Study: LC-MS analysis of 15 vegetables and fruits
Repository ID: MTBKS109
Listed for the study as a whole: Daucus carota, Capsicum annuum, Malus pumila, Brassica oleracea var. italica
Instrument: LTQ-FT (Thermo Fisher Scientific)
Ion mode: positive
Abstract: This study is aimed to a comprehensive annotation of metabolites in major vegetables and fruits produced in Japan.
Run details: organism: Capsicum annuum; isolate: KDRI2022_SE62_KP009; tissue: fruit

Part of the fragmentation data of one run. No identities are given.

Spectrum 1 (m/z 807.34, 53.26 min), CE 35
775.26 = 100
645.21 = 41
613.20 = 34
684.30 = 9
652.30 = 5

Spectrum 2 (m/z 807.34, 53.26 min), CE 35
775.23 = 100
645.22 = 35
776.26 = 33
613.23 = 31
684.23 = 9
614.31 = 8
646.23 = 6
652.24 = 4

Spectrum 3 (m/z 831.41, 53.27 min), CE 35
503.23 = 100
718.39 = 65
390.27 = 39
813.50 = 26
293.09 = 24
621.13 = 23
358.15 = 16
604.16 = 14
474.28 = 13
477.38 = 5
803.34 = 5
537.09 = 5
245.01 = 5
440.13 = 4

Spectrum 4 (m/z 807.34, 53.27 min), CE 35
777.26 = 100
776.44 = 24
615.26 = 24
647.18 = 18
614.26 = 14
646.22 = 9
613.23 = 6
686.27 = 6
654.24 = 5

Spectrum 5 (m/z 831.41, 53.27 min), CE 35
503.23 = 100
718.28 = 72
390.17 = 45
621.21 = 36
719.39 = 29
504.33 = 28
813.35 = 23
358.16 = 21
293.04 = 21
814.37 = 15
622.30 = 14
604.21 = 14
474.19 = 14
391.17 = 12
440.10 = 11
502.52 = 8
475.18 = 7
417.21 = 5

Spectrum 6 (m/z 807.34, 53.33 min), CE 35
775.31 = 100
776.27 = 33
613.23 = 23
645.21 = 22
614.27 = 7
684.19 = 6
646.23 = 4

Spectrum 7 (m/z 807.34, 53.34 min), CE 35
776.27 = 100
777.28 = 61
614.29 = 27
646.24 = 18
615.36 = 13
613.43 = 9
647.21 = 9
645.32 = 5
685.25 = 5
653.21 = 5

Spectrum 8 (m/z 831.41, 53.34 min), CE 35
503.17 = 100
718.28 = 63
390.20 = 39
504.28 = 32
719.33 = 31
621.23 = 29
813.33 = 19
293.08 = 18
814.39 = 17
604.25 = 15
622.22 = 14
358.25 = 13
474.19 = 13
391.18 = 11
605.27 = 7
440.22 = 7
329.18 = 4
245.08 = 4

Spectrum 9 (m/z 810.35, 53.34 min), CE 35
777.21 = 100
778.35 = 34
615.29 = 22
647.22 = 15
614.26 = 9
616.27 = 6
646.24 = 5
686.23 = 4
613.33 = 4

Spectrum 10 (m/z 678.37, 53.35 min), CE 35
286.10 = 100
447.52 = 83
660.27 = 83
513.49 = 76
645.48 = 60
527.21 = 43
642.63 = 41
531.06 = 38
618.45 = 38
245.00 = 35
650.19 = 28
474.31 = 27
520.15 = 21
539.23 = 18

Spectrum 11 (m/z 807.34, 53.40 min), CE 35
776.29 = 100
777.32 = 44
614.26 = 22
646.21 = 16
615.35 = 9
613.47 = 9
685.22 = 5
647.23 = 5

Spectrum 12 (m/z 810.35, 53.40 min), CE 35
777.22 = 100
778.29 = 38
615.23 = 21
647.25 = 13
614.33 = 10
616.25 = 8
646.19 = 6
648.28 = 5
613.32 = 5
686.28 = 4

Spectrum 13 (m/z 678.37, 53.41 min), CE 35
362.14 = 100
591.33 = 89
428.44 = 72
474.19 = 72
483.94 = 58
480.49 = 57
558.30 = 54
446.00 = 49
660.13 = 43
309.24 = 32
432.39 = 31
493.39 = 27
635.83 = 27
249.74 = 27
502.41 = 25
498.51 = 25
634.49 = 20
457.49 = 17

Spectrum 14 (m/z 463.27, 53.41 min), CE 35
445.19 = 100
283.27 = 58
255.17 = 54
301.22 = 36
227.23 = 11
427.32 = 11
409.24 = 9
299.18 = 8
265.13 = 8
213.06 = 7
187.21 = 7
253.18 = 7
417.28 = 7
203.17 = 7
391.22 = 6
158.96 = 6
171.05 = 5
201.18 = 5

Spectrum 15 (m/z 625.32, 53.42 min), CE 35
607.19 = 100
566.34 = 42
319.28 = 34
537.99 = 32
608.56 = 31
420.13 = 29
552.38 = 27
461.21 = 25
503.95 = 25
305.77 = 23
581.59 = 19
461.87 = 17
296.17 = 17
386.12 = 17
596.48 = 17
597.33 = 16
476.33 = 15
253.41 = 15

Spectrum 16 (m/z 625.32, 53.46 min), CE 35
306.00 = 100
581.23 = 81
500.18 = 81
566.13 = 80
606.65 = 73
273.26 = 61
595.56 = 53
552.34 = 49
463.38 = 46
376.12 = 42
259.34 = 40
459.37 = 33
460.13 = 28
335.29 = 27
423.56 = 22
607.53 = 21
488.26 = 18
296.97 = 16

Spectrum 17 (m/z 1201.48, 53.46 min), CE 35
777.44 = 100
897.61 = 31
407.62 = 19

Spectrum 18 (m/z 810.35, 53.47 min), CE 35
777.20 = 100
778.24 = 62
615.29 = 24
647.18 = 13
616.31 = 12
614.27 = 12
648.24 = 7
646.24 = 5
686.25 = 5

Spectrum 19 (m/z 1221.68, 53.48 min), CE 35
1089.99 = 100
990.05 = 35
1221.94 = 32
877.89 = 19
778.02 = 8
1091.10 = 7
1069.92 = 6
978.03 = 6
958.01 = 5
554.33 = 5

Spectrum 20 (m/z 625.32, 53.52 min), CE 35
607.42 = 100
606.59 = 63
307.10 = 51
200.95 = 42
304.33 = 41
445.38 = 39
472.12 = 38
456.33 = 35
519.25 = 32
225.15 = 30
213.10 = 26
255.26 = 24
227.45 = 21
436.38 = 20
461.12 = 20
481.30 = 20
537.20 = 20
389.42 = 17

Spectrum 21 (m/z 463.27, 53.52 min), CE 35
445.21 = 100
283.11 = 67
255.25 = 51
301.21 = 40
427.42 = 16
227.14 = 12
409.34 = 12
299.17 = 11
265.14 = 10
199.05 = 6
417.38 = 5
281.19 = 5
271.16 = 5
187.16 = 5
160.98 = 5
241.25 = 5
144.99 = 4
173.08 = 4

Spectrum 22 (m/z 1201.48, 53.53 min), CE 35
980.13 = 100
607.68 = 58
481.64 = 43
1039.62 = 43
645.58 = 33
878.43 = 30

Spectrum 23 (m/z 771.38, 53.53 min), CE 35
535.16 = 100
753.09 = 70
287.05 = 65
468.47 = 52
537.47 = 33
289.71 = 23
709.35 = 21
609.54 = 20
591.04 = 18
608.55 = 17
299.32 = 16
290.99 = 14
445.34 = 13
394.14 = 13
555.28 = 12
447.33 = 11
739.31 = 11
650.04 = 10

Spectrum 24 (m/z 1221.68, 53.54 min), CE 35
1089.95 = 100
989.95 = 68
1221.85 = 54
978.03 = 37
890.03 = 32
877.89 = 27
865.99 = 14
777.97 = 13
979.08 = 8
991.12 = 6
665.84 = 5
1070.14 = 5
533.98 = 4

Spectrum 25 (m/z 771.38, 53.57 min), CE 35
287.18 = 100
535.22 = 41
591.38 = 38
746.33 = 35
506.45 = 35
609.27 = 32
753.14 = 30
727.32 = 27
469.16 = 27
726.33 = 25
468.03 = 18
409.48 = 17
445.52 = 17
734.57 = 16
504.72 = 14
427.27 = 14
447.35 = 14
573.52 = 12

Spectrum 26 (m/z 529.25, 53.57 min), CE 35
449.14 = 100
269.29 = 25
287.12 = 22
511.34 = 6
367.31 = 4
229.20 = 4

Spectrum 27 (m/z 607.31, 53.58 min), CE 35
445.24 = 100
589.31 = 52
427.27 = 36
283.23 = 32
255.22 = 31
571.36 = 25
281.29 = 25
299.11 = 18
265.26 = 16
391.27 = 15
225.09 = 14
213.19 = 12
253.17 = 12
301.27 = 12
409.27 = 10
389.26 = 10
443.30 = 9
529.36 = 9

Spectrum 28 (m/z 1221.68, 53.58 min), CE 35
1090.00 = 100
989.95 = 56
890.07 = 26
878.08 = 22
977.87 = 21
765.92 = 10
778.05 = 10
867.01 = 7
865.88 = 6
1075.76 = 5
555.01 = 5
666.08 = 5
957.90 = 4
755.02 = 4

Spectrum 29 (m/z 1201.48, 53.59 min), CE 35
1168.40 = 100
558.12 = 58
1038.28 = 44
468.39 = 28
604.61 = 26
897.52 = 24
1020.38 = 24
382.07 = 22
524.39 = 15
1070.85 = 14
607.61 = 10

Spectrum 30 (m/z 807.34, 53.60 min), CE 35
775.26 = 100
613.27 = 25
645.20 = 14
684.20 = 5
